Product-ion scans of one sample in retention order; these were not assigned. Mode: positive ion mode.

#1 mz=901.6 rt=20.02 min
**ABUNDANT** 815.6,857.5
**LESS ABUNDANT** 771.6,775.5,879.3
**LOW ABUNDANCE** 813.7,858.6

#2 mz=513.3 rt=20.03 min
**ABUNDANT** 381.4,435.5,453.5,495.5
**LESS ABUNDANT** 257.2,363.4,379.5,399.5,417.5
**LOW ABUNDANCE** 239.2,397.5,477.5,494.9

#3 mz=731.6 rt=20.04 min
**ABUNDANT** 417.6,435.4,495.5,653.6,671.5,687.6,713.6
**LESS ABUNDANT** 363.4,379.4,381.5,399.5,453.5,513.7,617.4

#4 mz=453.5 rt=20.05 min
**ABUNDANT** 435.4
**LESS ABUNDANT** 257.2,351.3,363.4,365.3,381.4,383.4,407.4,417.5,425.5
**LOW ABUNDANCE** 239.2,247.2,285.3,379.3

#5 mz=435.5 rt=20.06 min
**ABUNDANT** 417.4
**LESS ABUNDANT** 187.2,239.2,291.3,293.3,319.4,321.4,333.4,363.4,365.4,379.5,389.4,399.5,407.6

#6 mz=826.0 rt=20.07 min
**ABUNDANT** 771.5,772.6,781.8,803.8
**LESS ABUNDANT** 709.5,727.7,738.7,749.5,759.6,760.4,791.5,793.6,794.5,813.6

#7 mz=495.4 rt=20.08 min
**ABUNDANT** 435.5
**LESS ABUNDANT** 363.5,381.4,417.5,477.5

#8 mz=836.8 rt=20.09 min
**ABUNDANT** 771.6,792.7,814.9
**LESS ABUNDANT** 667.4,706.6,710.6,729.8,741.4,748.9,762.6,770.8,772.6,776.5,815.9

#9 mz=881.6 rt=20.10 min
**ABUNDANT** 751.6,793.5,837.5
**LESS ABUNDANT** 669.7,709.8,711.6,749.4,750.7,795.6,858.8,859.5,863.8
**LOW ABUNDANCE** 708.7,791.4

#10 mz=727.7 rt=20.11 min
**ABUNDANT** 509.5,683.5
**LESS ABUNDANT** 623.5,641.6,665.6,667.6,709.6

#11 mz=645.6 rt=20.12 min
**ABUNDANT** 417.4,435.4,520.6,529.5,585.6,586.6,627.6
**LESS ABUNDANT** 337.3,453.6,477.3,495.5,567.6,587.6,645.8

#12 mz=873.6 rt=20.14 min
**ABUNDANT** 551.6,569.6,811.6,829.6,855.6
**LESS ABUNDANT** 536.5,767.7,785.6
**LOW ABUNDANCE** 725.7,813.7

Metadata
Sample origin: Actaea racemosa
Acquired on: LTQ XL
Preparation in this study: Plant material and supplements extracted; some extracts fractionated by water-methanol steps; analysed by LC-MS/MS on an LTQ XL.
Material: seed extract
Study: Analysis of botanicals and botanical supplements by LC-MS/MS-based molecular networking: approaches for annotating plant metabolites and authentication
Accession: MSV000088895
